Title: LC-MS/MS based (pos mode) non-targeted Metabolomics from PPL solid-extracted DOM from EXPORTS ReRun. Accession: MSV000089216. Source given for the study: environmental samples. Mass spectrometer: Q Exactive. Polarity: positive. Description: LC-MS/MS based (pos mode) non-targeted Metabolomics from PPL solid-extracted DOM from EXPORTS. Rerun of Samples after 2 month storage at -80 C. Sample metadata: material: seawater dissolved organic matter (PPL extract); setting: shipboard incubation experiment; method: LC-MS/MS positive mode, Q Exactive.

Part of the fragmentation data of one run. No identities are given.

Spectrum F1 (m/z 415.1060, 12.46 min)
# ProductMz	RA
80.948	23.2
82.945	8.2
90.977	4.0
217.854	19.2
303.336	4.2
357.148	100.0
398.172	5.0

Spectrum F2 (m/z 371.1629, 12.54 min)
# ProductMz	RA
217.068	19.2
217.096	33.8
223.090	5.9
239.979	6.2
267.111	5.9
290.014	5.5
303.323	11.7
371.163	100.0

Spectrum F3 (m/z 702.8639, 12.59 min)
# ProductMz	RA
74.097	5.5
90.977	73.7
104.046	5.4
129.988	9.1
145.996	5.3
150.923	6.2
158.964	53.7
226.951	100.0
303.318	12.7
693.122	6.7

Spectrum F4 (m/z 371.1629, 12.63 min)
# ProductMz	RA
80.949	10.5
84.955	4.8
132.971	5.6
277.931	5.7
303.332	15.2
315.687	6.2
371.164	100.0

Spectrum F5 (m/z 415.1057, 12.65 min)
# ProductMz	RA
73.047	4.0
80.948	24.2
82.945	7.5
89.083	3.0
90.977	3.3
91.058	8.4
217.842	10.1
217.868	11.0
303.323	5.4
344.974	6.3
357.147	100.0
398.173	6.5

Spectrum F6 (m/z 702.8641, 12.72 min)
# ProductMz	RA
90.977	59.4
129.988	7.3
142.159	23.2
158.964	50.4
226.928	7.3
226.951	100.0
303.335	5.7

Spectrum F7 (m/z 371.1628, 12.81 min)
# ProductMz	RA
69.939	2.4
122.165	2.9
153.091	2.8
217.011	13.1
217.038	16.1
303.333	6.0
371.163	100.0

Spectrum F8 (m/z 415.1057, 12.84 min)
# ProductMz	RA
80.948	30.3
82.945	12.5
90.977	5.5
130.848	3.2
171.898	3.2
218.919	3.2
303.300	3.7
303.345	3.6
357.097	3.7
357.147	100.0

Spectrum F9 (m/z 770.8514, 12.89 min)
# ProductMz	RA
74.097	8.0
76.941	5.5
90.977	67.8
129.988	8.3
141.972	5.9
153.087	6.2
158.964	51.3
226.951	100.0
362.925	8.2
447.170	7.3
571.353	6.9

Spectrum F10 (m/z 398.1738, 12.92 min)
# ProductMz	RA
173.026	5.8
217.249	32.9
217.276	18.2
303.312	8.4
303.345	8.8
357.147	100.0

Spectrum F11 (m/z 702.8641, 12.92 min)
# ProductMz	RA
53.045	4.1
80.948	5.8
90.977	59.7
152.923	4.9
156.839	3.9
158.964	56.9
164.208	4.3
226.952	100.0
362.923	6.0
371.163	6.3
497.482	4.6

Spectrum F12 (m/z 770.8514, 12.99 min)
# ProductMz	RA
90.977	58.1
129.988	10.8
158.964	61.1
226.928	8.1
226.952	100.0
362.927	6.4
371.165	6.3
532.170	5.4
